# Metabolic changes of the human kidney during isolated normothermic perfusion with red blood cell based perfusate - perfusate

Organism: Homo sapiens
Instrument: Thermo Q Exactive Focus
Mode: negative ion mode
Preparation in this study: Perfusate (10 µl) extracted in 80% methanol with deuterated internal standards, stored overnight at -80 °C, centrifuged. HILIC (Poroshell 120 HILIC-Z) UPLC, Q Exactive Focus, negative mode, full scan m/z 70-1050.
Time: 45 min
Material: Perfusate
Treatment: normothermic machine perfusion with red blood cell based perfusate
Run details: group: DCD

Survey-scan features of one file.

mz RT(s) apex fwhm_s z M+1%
476.083 667 6.5e4 11 - -
583.173 667 5.6e4 14 - -
265.148 667 4.8e4 10 - -
503.035 667 3.5e4 6 - -
159.939 667 6.7e4 21 - -
465.995 667 5.6e4 17 - -
643.088 668 1.1e5 8 - -
487.128 668 6.7e4 9 - -
321.542 668 6.0e4 9 2 38
290.948 668 5.3e4 8 - -
646.255 668 4.6e4 10 - -
649.192 668 4.4e4 15 - -
88.040 668 1.2e5 4 - -
328.866 668 4.5e4 7 - -
203.103 668 4.2e4 17 - -
147.030 668 1.7e5 14 - -
140.986 668 4.6e4 4 - -
159.066 669 1.1e5 17 - -
358.143 669 5.8e4 9 - -
644.090 669 4.7e4 7 1 44
122.032 669 4.6e4 4 - -
122.024 669 3.9e4 37 - -
487.061 669 3.5e4 7 - -
384.045 669 2.0e5 11 1 14
247.093 669 1.4e5 17 - -
216.070 669 9.5e4 12 - -
329.188 669 6.1e4 5 - -
98.967 669 5.5e4 36 - -
369.060 669 4.1e4 8 - -
426.997 669 3.1e5 10 1 13
392.010 669 1.7e5 20 - -
321.041 669 1.4e5 7 - -
486.060 669 4.5e4 3 - -
114.934 671 4.7e4 33 - -
161.045 672 2.3e5 18 - -
273.073 672 1.1e5 14 - -
467.992 672 5.0e4 19 - -
411.033 672 4.2e4 8 - -
130.948 672 1.4e5 20 - -
334.026 672 8.4e4 11 - -
337.019 672 7.4e4 10 - -
229.082 672 3.4e4 9 - -
508.085 672 3.3e4 7 - -
307.554 673 3.0e5 11 - -
687.139 673 1.9e5 14 1 28
472.573 673 1.2e5 6 2 47
164.510 673 1.0e5 13 - -
660.069 673 9.7e4 9 - -
343.066 673 9.1e4 12 - -
332.027 673 6.4e4 10 - -
377.024 673 5.0e4 6 - -
77.298 673 3.7e4 10 - -
422.045 673 3.4e4 7 - -
75.008 673 3.4e4 5 - -
721.065 673 1.2e5 7 - -
504.993 673 5.5e4 12 - -
159.114 673 5.4e4 14 - -
340.021 673 4.8e4 6 - -
212.005 673 4.6e4 8 - -
165.009 674 1.3e5 12 2 21
425.017 674 8.0e4 12 - -
205.071 674 8.0e4 50 - -
332.038 674 6.6e4 8 - -
169.976 674 5.6e4 10 - -
308.054 674 7.6e4 10 - -
294.091 674 6.9e4 14 - -
618.111 674 6.9e4 12 - -
311.018 674 6.5e4 10 - -
140.986 674 5.2e4 7 - -
722.068 674 3.6e4 6 - -
494.048 674 1.4e5 5 2 42
166.509 674 5.5e4 10 - -
393.043 674 4.8e4 10 - -
168.006 674 4.7e4 9 - -
164.067 674 4.6e4 5 - -
366.985 674 4.5e4 9 - -
92.974 674 4.5e4 19 - -
638.095 674 4.3e4 11 - -
217.003 675 1.7e5 14 - -
160.061 675 6.2e4 13 - -
328.874 675 5.5e4 2 - -
131.035 675 2.0e5 11 - -
88.040 675 8.2e4 3 - -
352.015 675 6.5e4 11 - -
136.991 675 4.6e4 75 - -
421.041 675 2.3e5 24 - -
423.038 675 7.9e4 16 - -
946.143 675 4.1e4 6 - -
244.001 675 3.9e4 10 - -
88.040 677 7.6e4 23 - -
386.039 677 4.2e4 18 - -
175.035 678 5.3e4 13 - -
186.985 678 4.2e4 11 - -
580.162 678 4.1e4 12 - -
416.095 678 2.2e5 12 - -
833.194 678 4.3e4 10 - -
119.001 678 4.3e4 3 - -
122.032 679 3.6e4 4 - -
122.907 680 1.1e5 15 - -
187.024 680 3.8e4 19 - -
416.597 680 7.7e4 11 - -
420.027 680 4.0e4 10 - -
140.917 681 1.6e5 15 - -
163.024 681 2.4e5 28 - -
142.979 681 5.3e4 15 - -
388.999 681 7.9e4 10 - -
229.012 681 4.3e4 14 - -
96.976 682 1.1e5 27 - -
228.876 682 5.7e4 20 - -
154.062 682 2.4e5 24 - -
122.032 683 3.6e4 4 - -
96.986 683 3.3e4 4 - -
418.030 683 1.2e5 9 - -
861.266 683 8.0e4 8 1 36
322.055 683 4.0e4 26 - -
461.980 683 1.7e5 11 - -
463.978 683 1.6e5 10 - -
167.057 683 1.3e5 73 - -
168.050 683 1.0e5 79 - -
349.098 683 8.8e4 58 - -
126.056 683 6.2e4 13 - -
159.077 683 4.8e4 3 - -
615.174 683 4.6e4 18 - -
549.166 683 4.5e4 9 - -
566.156 683 4.4e4 5 - -
226.072 683 3.7e4 14 - -
790.243 684 8.5e4 10 - -
119.070 684 4.9e4 11 - -
221.066 684 4.5e4 21 - -
269.066 684 4.2e4 48 - -
386.002 684 3.5e4 7 - -
316.116 684 8.4e4 10 - -
555.153 684 7.8e4 19 - -
159.077 684 4.4e4 3 - -
156.012 684 4.1e4 29 - -
171.006 685 1.4e5 14 - -
125.900 685 3.7e4 9 - -
791.245 685 3.3e4 10 - -
190.035 685 6.2e4 13 - -
167.983 685 7.8e4 35 - -
214.048 685 4.1e4 11 - -
166.014 685 3.9e4 29 - -
110.985 686 7.8e4 18 - -
228.004 686 4.2e4 31 - -
99.006 686 2.7e5 87 - -
156.005 686 1.1e5 196 - -
245.015 687 4.8e4 28 - -
304.067 687 3.3e4 16 - -
210.991 687 5.8e4 18 - -
159.077 687 5.1e4 4 - -
403.076 687 4.5e4 11 - -
184.994 687 4.2e4 38 - -
147.946 688 3.3e4 23 - -
119.001 688 3.9e4 9 - -
196.976 688 2.9e5 11 - -
601.137 688 1.9e5 9 1 20
386.049 688 1.1e5 11 - -
427.007 688 7.2e4 11 - -
142.996 688 6.1e4 32 - -
576.189 688 4.8e4 9 - -
371.082 688 4.7e4 14 - -
364.055 688 3.8e4 29 - -
287.081 689 2.8e5 43 - -
271.093 689 1.6e5 10 - -
100.985 689 5.6e4 21 - -
290.088 690 1.8e5 10 - -
156.001 690 2.5e5 194 - -
98.972 690 2.0e5 18 - -
158.993 690 1.5e5 11 - -
95.980 690 7.8e4 30 - -
225.008 690 4.5e4 3 - -
311.085 690 5.8e4 9 - -
189.088 690 4.9e4 8 - -
196.901 690 4.5e4 8 - -
157.005 691 7.1e4 82 - -
388.083 691 3.8e4 8 - -
306.082 691 3.5e4 11 - -
159.077 691 3.4e4 4 - -
387.080 692 2.9e5 8 - -
246.950 692 7.2e4 9 - -
431.016 692 5.8e4 7 - -
456.084 692 5.2e4 10 1 35
76.970 692 4.6e4 30 - -
203.019 692 3.2e4 6 - -
175.024 693 1.2e5 10 - -
210.910 693 5.1e4 9 - -
192.911 693 5.0e4 6 - -
384.055 693 3.4e4 10 - -
125.900 693 3.3e4 6 - -
195.905 693 1.3e5 7 - -
162.041 693 5.9e4 11 - -
204.015 693 3.7e4 4 - -
175.946 693 3.4e4 10 - -
216.853 693 4.0e4 8 - -
176.935 694 2.3e5 7 - -
373.064 694 2.0e5 8 1 11
274.872 694 2.0e5 4 - -
98.974 694 7.2e4 11 - -
159.965 694 4.4e4 7 - -
284.919 694 3.7e4 10 - -
232.998 694 3.6e4 9 - -
272.883 694 3.5e4 4 - -
189.004 694 3.5e4 19 - -
178.972 694 2.4e5 10 - -
254.913 694 1.4e5 5 - -
216.928 694 6.7e4 7 - -
203.916 694 5.5e4 5 - -
238.918 694 5.2e4 3 - -
272.876 694 3.2e4 7 - -
178.951 694 1.0e5 4 - -
258.877 694 5.6e4 5 - -
439.085 694 5.2e4 5 - -
288.949 694 3.8e4 3 - -
197.895 695 1.7e5 5 - -
389.049 695 1.5e5 4 - -
181.900 695 8.0e4 5 - -
209.030 695 4.8e4 13 - -
178.884 695 3.9e4 5 - -
198.893 695 3.9e4 6 - -
154.014 695 3.5e4 23 - -
178.905 695 3.3e4 5 - -
140.986 695 5.6e4 13 - -
184.985 695 4.8e4 8 - -
314.889 695 1.4e5 2 - -
386.038 695 9.7e4 3 - -
291.108 695 4.9e4 2 - -
125.900 695 3.6e4 4 - -
172.977 695 3.2e4 4 - -
234.933 696 1.2e5 4 - -
314.899 696 1.1e5 4 - -
194.937 696 5.8e4 4 - -
260.077 696 5.0e4 5 - -
252.943 696 3.5e4 3 - -
186.964 696 3.3e4 4 - -
370.910 696 1.2e5 7 - -
259.022 696 6.1e4 7 - -
541.052 696 4.8e4 2 - -
294.915 696 1.4e5 5 - -
170.970 696 3.8e4 2 - -
78.956 698 7.6e4 1 - -
162.982 698 7.1e4 34 - -
202.948 698 6.4e4 3 - -
111.000 698 6.1e4 179 - -
122.032 698 3.7e4 1 - -
270.908 698 1.4e5 7 - -
560.018 699 6.4e4 4 - -
78.956 699 2.5e5 3 - -
201.025 699 2.0e5 5 - -
256.871 699 1.1e5 2 - -
115.003 699 1.0e5 13 - -
535.072 699 8.1e4 2 - -
504.993 700 1.8e5 6 - -
143.071 700 1.1e5 137 - -
314.889 700 9.3e4 3 - -
679.122 700 1.7e5 7 1 41
450.900 700 1.1e5 2 - -
276.879 700 9.7e4 2 - -
195.934 700 2.0e5 2 - -
274.937 700 1.0e5 4 - -
118.998 700 9.9e4 8 - -
203.914 701 3.1e5 17 - -
133.014 701 2.4e5 22 - -
450.844 701 1.7e5 4 - -
234.975 701 2.1e5 12 - -
212.912 701 1.5e5 5 - -
584.798 702 1.2e5 3 - -
626.837 702 1.8e5 5 - -
214.070 702 1.6e5 22 - -
76.977 702 1.1e5 4 - -
642.824 702 1.0e5 3 - -
360.949 703 1.4e5 4 - -
703.347 703 2.6e5 10 - -
839.812 703 1.5e5 5 - -
935.892 703 1.4e5 10 - -
76.979 703 2.9e5 4 - -
202.988 703 1.5e5 7 - -
79.966 703 1.1e5 5 - -
348.864 703 9.7e4 5 - -
582.803 703 3.0e5 12 - -
205.034 703 2.2e5 14 - -
466.862 704 3.0e5 8 - -
360.957 704 1.2e5 3 - -
813.964 704 2.4e5 3 - -
555.341 704 1.9e5 3 2 70
751.832 704 1.8e5 10 - -
663.852 704 1.2e5 6 - -
149.009 704 1.7e5 16 - -
156.001 704 1.7e5 3 - -
791.827 705 2.3e5 7 - -
907.851 705 1.6e5 6 - -
801.814 705 2.9e5 6 - -
975.296 705 2.6e5 8 - -
724.826 705 2.3e5 4 - -
272.887 705 2.2e5 28 - -
548.845 705 1.9e5 9 - -
879.306 705 1.8e5 10 - -
412.847 705 1.6e5 15 - -
366.982 705 1.5e5 20 - -
704.849 706 2.8e5 7 - -
713.835 706 2.8e5 8 - -
445.034 706 2.6e5 12 - -
636.822 706 1.4e5 2 - -
201.412 707 1.8e5 2 - -
142.020 707 1.6e5 3 - -
212.912 707 1.4e5 5 - -
393.876 707 2.7e5 19 - -
121.039 707 1.9e5 5 - -
93.981 707 1.4e5 10 - -
164.011 707 2.3e5 10 - -
759.934 708 3.0e5 7 - -
570.799 708 2.6e5 8 - -
791.327 708 2.5e5 3 - -
180.900 708 2.5e5 19 - -
353.927 708 2.2e5 11 - -
802.798 708 1.8e5 8 - -
554.843 708 1.7e5 13 - -
640.002 708 1.4e5 14 - -
714.817 708 1.4e5 9 - -
70.419 708 1.1e5 13 - -
819.871 708 3.1e5 3 2 68
196.914 708 2.3e5 23 - -
177.964 708 1.7e5 5 - -
289.075 708 1.8e5 7 - -
974.272 708 1.3e5 9 - -
625.855 709 2.7e5 2 - -
86.974 709 2.6e5 2 - -
357.909 709 1.9e5 15 - -
643.325 709 1.6e5 2 - -
446.026 709 1.6e5 7 - -
639.006 709 2.8e5 14 - -
394.836 709 2.4e5 15 - -
889.794 709 2.1e5 5 - -
388.866 709 1.9e5 3 - -
584.975 709 1.9e5 14 - -
111.008 709 1.8e5 14 - -
176.655 709 2.3e5 14 - -
103.040 709 1.3e5 4 - -
123.022 709 9.0e4 3 - -
579.795 709 1.2e5 4 - -
320.062 710 2.6e5 9 - -
173.281 710 2.4e5 14 - -
568.839 710 2.2e5 12 - -
813.964 710 1.5e5 4 - -
350.049 710 1.1e5 6 - -
626.838 710 1.8e5 8 - -
624.858 710 1.3e5 4 - -
252.943 710 1.8e5 5 - -
348.104 710 1.2e5 5 - -
403.832 711 2.8e5 16 - -
935.892 711 1.5e5 5 - -
679.123 711 9.5e4 6 - -
199.957 711 1.8e5 6 - -
394.872 712 1.6e5 8 - -
195.935 712 2.3e5 9 - -
234.975 712 1.6e5 10 - -
889.794 712 1.3e5 1 - -
201.412 713 2.4e5 6 - -
496.025 713 1.1e5 10 - -
118.999 713 6.8e4 3 - -
276.880 713 1.1e5 10 - -
174.900 714 2.5e5 3 - -
466.863 714 9.7e4 5 - -
802.798 714 1.1e5 3 - -
160.892 714 1.0e5 4 - -
111.000 714 8.2e4 6 - -
76.979 714 1.9e5 4 - -
342.938 714 2.3e5 9 - -
450.845 714 1.7e5 15 - -
174.907 715 2.3e5 6 - -
256.871 715 1.1e5 9 - -
205.034 715 1.1e5 4 - -
233.154 715 9.6e4 2 - -
164.895 715 9.2e4 9 - -
128.951 715 7.0e4 6 - -
703.347 715 5.8e4 3 - -
165.951 716 1.1e5 19 - -
563.181 716 7.8e4 9 - -
70.419 716 6.2e4 5 - -
350.740 716 2.4e5 3 - -
162.893 716 1.7e5 11 - -
193.911 716 1.4e5 10 - -
159.893 716 1.2e5 9 - -
394.872 716 1.0e5 5 - -
351.103 716 6.4e4 2 - -
217.002 717 9.4e4 20 - -
166.975 717 8.2e4 2 - -
115.003 717 6.4e4 14 - -
907.851 717 6.0e4 3 - -
704.849 717 5.2e4 3 - -
129.092 717 4.9e4 2 - -
88.040 717 4.8e4 5 - -
252.943 717 1.2e5 4 - -
160.893 717 1.1e5 5 - -
348.816 717 8.7e4 3 - -
79.966 717 6.2e4 3 - -
974.273 717 6.0e4 3 - -
171.103 717 1.1e5 3 - -
378.912 717 8.6e4 5 - -
270.908 718 9.2e4 7 - -
168.050 718 8.0e4 10 - -
